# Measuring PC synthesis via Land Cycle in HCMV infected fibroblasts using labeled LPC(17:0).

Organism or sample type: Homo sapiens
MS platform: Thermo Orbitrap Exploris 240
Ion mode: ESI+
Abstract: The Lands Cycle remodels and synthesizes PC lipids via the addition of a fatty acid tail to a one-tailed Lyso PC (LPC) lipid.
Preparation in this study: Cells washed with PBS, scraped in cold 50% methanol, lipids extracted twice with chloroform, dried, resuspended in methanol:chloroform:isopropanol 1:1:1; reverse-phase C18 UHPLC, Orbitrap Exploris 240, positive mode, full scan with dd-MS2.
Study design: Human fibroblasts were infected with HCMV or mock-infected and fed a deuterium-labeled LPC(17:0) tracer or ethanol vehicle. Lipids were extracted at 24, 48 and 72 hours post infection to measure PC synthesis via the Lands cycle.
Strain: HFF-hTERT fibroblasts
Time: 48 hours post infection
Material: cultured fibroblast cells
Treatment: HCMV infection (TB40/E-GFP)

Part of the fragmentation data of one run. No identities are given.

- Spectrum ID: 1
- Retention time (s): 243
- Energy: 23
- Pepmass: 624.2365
m/z	intensity
68.0250	76
94.0200	79
239.0958	100
286.0977	91
344.0985	84
401.4920	79
424.0836	77

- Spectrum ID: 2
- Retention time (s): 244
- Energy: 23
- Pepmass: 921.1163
m/z	intensity
99.0730	3
238.8970	2
275.0012	3
381.4388	3
398.1812	2
744.8975	3
791.1582	100
792.1621	6
853.1278	8

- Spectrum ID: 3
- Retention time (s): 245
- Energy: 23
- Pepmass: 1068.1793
m/z	intensity
140.9192	2
415.2115	2
610.5460	2
791.1567	11
792.1595	3
983.2001	100
984.2056	8

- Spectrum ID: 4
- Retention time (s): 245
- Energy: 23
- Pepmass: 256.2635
m/z	intensity
256.2634	100

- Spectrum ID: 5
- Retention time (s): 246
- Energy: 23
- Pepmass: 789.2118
m/z	intensity
193.0492	16
194.0530	9
195.0553	6
771.1846	12
772.1846	100
773.1863	2

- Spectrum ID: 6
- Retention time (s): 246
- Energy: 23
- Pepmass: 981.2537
m/z	intensity
193.0500	9
194.0533	5
385.0918	9
386.0959	12
387.0981	6
388.1021	4
791.1584	6
963.2263	8
964.2271	100

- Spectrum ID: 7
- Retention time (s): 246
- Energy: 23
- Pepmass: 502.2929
m/z	intensity
149.0448	12
279.0358	7
281.0526	11
299.0621	31
302.8397	7
362.2777	100
415.0366	29
475.3882	10

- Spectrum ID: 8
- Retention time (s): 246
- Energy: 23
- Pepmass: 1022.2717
m/z	intensity
193.0498	7
385.0926	10
409.9669	2
429.1174	10
499.2457	2
791.1573	5
792.1639	4
961.2183	4
1005.2440	100
1006.2505	6

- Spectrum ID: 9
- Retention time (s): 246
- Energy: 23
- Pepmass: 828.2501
m/z	intensity
100.0146	7
193.0499	18
354.9471	7
686.7751	6
811.2239	100

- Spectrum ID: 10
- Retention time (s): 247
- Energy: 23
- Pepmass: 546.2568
m/z	intensity
65.9332	1
89.0597	2
106.9383	1
150.0138	1
167.9801	3
171.0099	1
184.0737	7
185.0206	1
185.9897	2
201.1470	1
270.9706	1
291.2314	1
403.2308	2
485.2058	2
503.2148	1
529.3762	2
546.2562	100

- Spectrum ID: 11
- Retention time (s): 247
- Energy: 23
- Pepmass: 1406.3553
m/z	intensity
147.0479	3
156.0102	4
193.0495	11
237.0754	4
240.1357	3
385.0922	11
429.1178	4
577.1342	14
621.1595	9
769.1700	4
791.1583	26
792.1644	11
793.1651	6
813.2035	12
983.2000	12
984.2037	8
1389.3268	100
1390.3256	16

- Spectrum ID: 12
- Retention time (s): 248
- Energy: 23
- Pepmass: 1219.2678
m/z	intensity
172.8205	1
396.7965	1
525.2928	1
554.0040	1
693.7553	1
780.9622	1
791.1602	7
792.1599	3
967.1059	1
983.1974	5
984.2040	2
1219.2684	100

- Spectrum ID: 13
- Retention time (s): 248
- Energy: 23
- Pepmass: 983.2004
m/z	intensity
983.2001	100

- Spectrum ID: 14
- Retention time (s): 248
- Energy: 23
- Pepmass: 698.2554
m/z	intensity
116.0735	42
239.0945	63
295.1035	96
332.8774	50
369.1212	100
489.1650	45
491.8880	48
614.3368	45

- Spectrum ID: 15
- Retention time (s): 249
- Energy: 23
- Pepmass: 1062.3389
m/z	intensity
172.8413	31
179.2278	31
282.9245	31
399.8792	29
443.3915	40
495.4225	33
677.4774	34
754.8292	36
791.1584	100
792.1691	35
983.2153	30

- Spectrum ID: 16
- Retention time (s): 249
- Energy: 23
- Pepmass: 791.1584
m/z	intensity
791.1577	100

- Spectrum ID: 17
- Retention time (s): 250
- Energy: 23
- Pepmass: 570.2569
m/z	intensity
90.8829	2
129.0628	2
167.9793	4
184.0732	12
202.0899	2
305.9425	2
371.2270	3
383.8235	2
509.2037	4
570.2559	100

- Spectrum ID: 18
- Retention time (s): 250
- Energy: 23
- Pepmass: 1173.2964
m/z	intensity
155.1049	2
180.2104	3
193.0495	15
194.0529	4
297.1613	3
330.2636	2
385.0924	11
386.0954	8
387.0997	3
442.3364	2
472.8322	2
577.1355	6
578.1372	10
579.1406	10
580.1420	6
619.5402	2
791.1572	14
792.1649	6
983.2032	9
1155.2631	17
1156.2697	100
1157.2750	3

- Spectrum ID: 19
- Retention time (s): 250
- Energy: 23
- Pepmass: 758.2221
m/z	intensity
87.1226	5
149.0449	10
167.0552	6
221.0845	15
225.0431	11
239.0947	25
281.0511	25
295.1043	10
299.0618	100
341.0171	7
355.0702	46
359.0284	36
415.0371	41
429.0887	59
503.1065	63
584.1110	5
614.6470	4

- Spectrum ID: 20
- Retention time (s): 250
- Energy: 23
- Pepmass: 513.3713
m/z	intensity
62.9998	2
184.0733	100
198.9765	3
230.1179	3
376.0146	3
478.3549	3
513.3710	15

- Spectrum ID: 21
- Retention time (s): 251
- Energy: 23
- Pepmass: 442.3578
m/z	intensity
117.0801	52
133.0171	55
174.1761	63
313.8437	66
385.1794	100

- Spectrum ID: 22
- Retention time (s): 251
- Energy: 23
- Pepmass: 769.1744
m/z	intensity
149.0233	4
193.0495	90
385.0923	2
769.1760	100

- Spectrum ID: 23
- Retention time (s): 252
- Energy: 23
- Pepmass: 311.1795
m/z	intensity
54.9112	80
90.0595	79
105.0700	100
233.1316	90
263.7345	84
264.2130	83
271.7240	81

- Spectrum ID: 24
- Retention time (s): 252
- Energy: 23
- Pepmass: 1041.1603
m/z	intensity
151.9539	2
366.9253	2
398.3087	2
407.9138	2
436.2738	2
814.0946	3
983.2001	100
984.2047	11

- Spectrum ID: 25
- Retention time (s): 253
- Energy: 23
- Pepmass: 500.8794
m/z	intensity
99.0258	54
106.0572	66
117.9833	54
208.1098	50
234.1295	57
457.2312	100
482.3813	64

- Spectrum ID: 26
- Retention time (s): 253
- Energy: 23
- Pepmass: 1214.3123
m/z	intensity
193.0498	9
255.2345	2
365.6764	3
385.0922	7
451.1960	3
540.6977	3
577.1345	8
578.1368	5
621.1609	10
622.1626	8
791.1603	10
983.2056	12
984.2056	6
1002.7905	3
1175.2432	6
1176.2439	4
1197.2853	4
1198.2892	100
1199.2953	7

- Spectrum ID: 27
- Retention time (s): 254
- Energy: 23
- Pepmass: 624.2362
m/z	intensity
184.0738	100
295.1040	49
369.1212	42
413.8086	32
563.1434	30
600.1791	30
603.2360	33

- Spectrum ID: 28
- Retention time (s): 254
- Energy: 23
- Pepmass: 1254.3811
m/z	intensity
202.0885	29
226.1813	19
254.8189	20
297.0898	21
463.2503	19
648.9732	17
656.8734	21
791.1591	51
833.3514	20
983.2041	100
984.2029	70
985.2003	25
1175.2457	56
1176.2446	23

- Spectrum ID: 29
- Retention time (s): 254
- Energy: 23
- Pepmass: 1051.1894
m/z	intensity
130.9319	2
158.9898	3
342.1119	2
791.1583	4
983.0720	5
983.2005	100
984.2077	9

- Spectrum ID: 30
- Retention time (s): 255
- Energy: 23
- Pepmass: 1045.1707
m/z	intensity
174.8877	3
265.0711	17
347.7076	3
452.4030	3
503.5882	3
539.0250	3
561.7740	3
627.6193	3
973.1492	5
983.1951	9
984.2026	4
985.2025	8
1017.1727	13
1042.4230	3
1045.1713	100

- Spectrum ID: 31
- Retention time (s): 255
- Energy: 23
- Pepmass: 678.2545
m/z	intensity
89.0597	66
133.0859	100
216.7763	50
403.2552	54

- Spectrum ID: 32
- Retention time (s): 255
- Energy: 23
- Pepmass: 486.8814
m/z	intensity
111.0344	76
136.1061	94
142.8638	78
200.9454	77
296.8857	87
321.1574	100
342.1531	100

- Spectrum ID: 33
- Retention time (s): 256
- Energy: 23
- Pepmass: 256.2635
m/z	intensity
256.2633	100

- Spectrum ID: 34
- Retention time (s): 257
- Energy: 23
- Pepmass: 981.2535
m/z	intensity
193.0497	11
194.0531	4
385.0911	9
386.0948	9
387.0977	7
388.1017	3
963.2235	7
964.2274	100
965.2336	2

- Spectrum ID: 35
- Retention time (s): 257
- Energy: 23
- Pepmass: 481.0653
m/z	intensity
65.8844	4
120.9661	4
141.8504	3
191.1178	12
206.1413	81
293.2349	3
361.2742	7
383.2552	9
439.0542	22
481.0648	100

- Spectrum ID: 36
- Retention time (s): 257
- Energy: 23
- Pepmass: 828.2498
m/z	intensity
149.0237	4
193.0493	13
235.0968	4
385.0922	2
577.1356	2
725.1497	3
811.2227	100
812.2307	4

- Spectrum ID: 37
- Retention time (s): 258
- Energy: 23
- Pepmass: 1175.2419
m/z	intensity
1175.2419	100

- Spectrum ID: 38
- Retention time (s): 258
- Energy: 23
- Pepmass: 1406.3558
m/z	intensity
193.0495	14
237.0759	3
385.0918	13
429.1182	8
577.1337	11
621.1578	6
769.1785	8
813.2018	13
983.2004	4
984.2022	2
1175.2395	6
1176.2461	3
1345.3102	4
1389.3291	100
1390.3325	18

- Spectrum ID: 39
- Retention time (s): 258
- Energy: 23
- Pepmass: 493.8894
m/z	intensity
104.1070	26
150.1447	4
184.0733	100
413.3242	5
476.3131	18

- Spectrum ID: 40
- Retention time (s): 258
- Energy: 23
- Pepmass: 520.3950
m/z	intensity
104.1069	12
140.9005	3
184.0733	100
207.8272	3
299.0630	3
385.1784	4
502.3286	4

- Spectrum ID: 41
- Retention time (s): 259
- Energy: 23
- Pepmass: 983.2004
m/z	intensity
983.2001	100

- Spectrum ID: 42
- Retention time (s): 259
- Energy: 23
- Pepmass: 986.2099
m/z	intensity
134.0845	1
208.0440	1
247.8947	1
254.0857	1
385.1768	1
459.3954	1
938.9366	1
983.1985	1
986.2092	100

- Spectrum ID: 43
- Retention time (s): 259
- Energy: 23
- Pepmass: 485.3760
m/z	intensity
133.0859	22
258.3142	13
273.9249	14
341.1500	100
359.2053	23
400.2458	14
406.9176	12

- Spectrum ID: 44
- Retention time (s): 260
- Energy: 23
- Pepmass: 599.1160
m/z	intensity
132.9903	1
133.0474	1
184.0730	2
231.0329	1
304.1408	1
553.2493	1
599.1153	100

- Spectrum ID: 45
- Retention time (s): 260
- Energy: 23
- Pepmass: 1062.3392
m/z	intensity
110.8862	48
166.9450	48
202.0657	73
232.2306	47
379.9099	49
434.0566	47
454.1114	47
712.1145	52
910.7434	52
915.2487	52
983.2038	100
984.2054	64

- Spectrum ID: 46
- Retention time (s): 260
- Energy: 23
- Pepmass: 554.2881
m/z	intensity
143.9611	4
168.8459	4
192.8911	4
274.1267	4
298.8182	4
337.9892	4
357.8232	4
413.2686	100
413.3033	6
510.3101	4
554.2874	5

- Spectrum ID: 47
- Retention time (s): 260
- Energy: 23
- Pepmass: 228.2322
m/z	intensity
102.0914	1
228.2321	100

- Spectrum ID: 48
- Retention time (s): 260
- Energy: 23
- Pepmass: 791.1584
m/z	intensity
791.1579	100

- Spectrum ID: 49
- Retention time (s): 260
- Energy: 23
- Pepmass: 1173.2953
m/z	intensity
193.0496	11
194.0528	5
297.1591	2
385.0921	8
386.0956	7
387.0969	4
577.1340	7
578.1360	12
579.1404	11
580.1404	4
983.2007	3
1155.2686	15
1156.2690	100
1157.2719	2

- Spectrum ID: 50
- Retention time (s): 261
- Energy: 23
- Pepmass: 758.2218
m/z	intensity
149.0452	10
162.8559	4
167.0560	9
184.0732	3
221.0851	10
221.2076	4
225.0424	6
239.0950	21
281.0511	29
295.1039	4
299.0617	100
330.3871	4
341.0182	10
344.9780	3
355.0697	29
355.0943	4
359.0282	26
415.0371	46
429.0883	61
433.0469	3
503.1074	45
758.2214	4

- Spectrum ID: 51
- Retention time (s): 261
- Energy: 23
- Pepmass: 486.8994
m/z	intensity
158.9228	84
184.0736	98
281.7750	100
326.0055	91
341.1476	81

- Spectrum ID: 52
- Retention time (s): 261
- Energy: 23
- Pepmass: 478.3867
m/z	intensity
72.9294	5
77.9328	6
183.1433	6
191.1182	17
206.1413	100
337.2734	16
437.0572	37
452.3167	6

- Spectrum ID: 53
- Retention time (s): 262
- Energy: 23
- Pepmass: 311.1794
m/z	intensity
87.0554	42
91.0544	47
105.0700	100
143.0783	37
195.8194	32
207.1169	44
262.7602	32
274.1325	36
311.1800	87

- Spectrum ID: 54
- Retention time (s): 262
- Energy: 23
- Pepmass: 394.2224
m/z	intensity
63.3676	76
69.5737	85
103.3559	73
108.4029	74
138.6106	83
146.9185	100
149.6733	72

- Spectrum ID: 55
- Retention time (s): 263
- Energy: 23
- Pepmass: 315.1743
m/z	intensity
190.8475	97
195.9544	96
227.8954	94
238.2629	100
247.0707	87

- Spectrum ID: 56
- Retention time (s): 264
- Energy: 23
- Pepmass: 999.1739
m/z	intensity
106.1438	28
112.8946	39
398.3651	32
408.1722	37
558.7872	34
639.3930	34
767.8459	36
909.9271	33
972.9135	30
983.2045	48
999.1802	100

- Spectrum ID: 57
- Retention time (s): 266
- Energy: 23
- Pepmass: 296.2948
m/z	intensity
106.0649	7
172.2040	2
210.9935	2
231.0513	2
296.2948	100

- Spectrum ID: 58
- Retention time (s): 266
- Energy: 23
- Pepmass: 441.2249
m/z	intensity
89.0596	3
151.8964	2
166.0187	2
240.7909	2
297.0367	2
306.3773	2
415.9694	2
427.9229	3
441.2248	100

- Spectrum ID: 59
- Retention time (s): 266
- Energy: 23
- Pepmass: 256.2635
m/z	intensity
256.2633	100

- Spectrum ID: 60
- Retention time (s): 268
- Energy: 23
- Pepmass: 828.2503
m/z	intensity
87.0439	3
104.8797	2
109.8553	3
126.0852	2
140.9960	2
149.0237	6
193.0493	12
207.8597	2
211.8078	3
235.0964	4
314.2193	2
344.0226	3
385.0921	3
512.5671	2
577.1364	4
671.0477	3
725.1517	4
741.3204	3
745.4611	3
747.9075	3
811.1246	6
811.2215	100

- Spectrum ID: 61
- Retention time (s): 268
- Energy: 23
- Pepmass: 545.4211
m/z	intensity
114.0543	10
184.0732	100
185.0773	14
253.1987	10

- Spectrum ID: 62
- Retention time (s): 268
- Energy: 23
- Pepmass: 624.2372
m/z	intensity
71.9816	14
74.8961	11
184.0733	100
185.0769	16
221.0862	15
305.9222	14
339.2794	11
369.1221	25
441.0048	12

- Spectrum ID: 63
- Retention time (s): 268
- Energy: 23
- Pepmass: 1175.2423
m/z	intensity
1175.2419	100
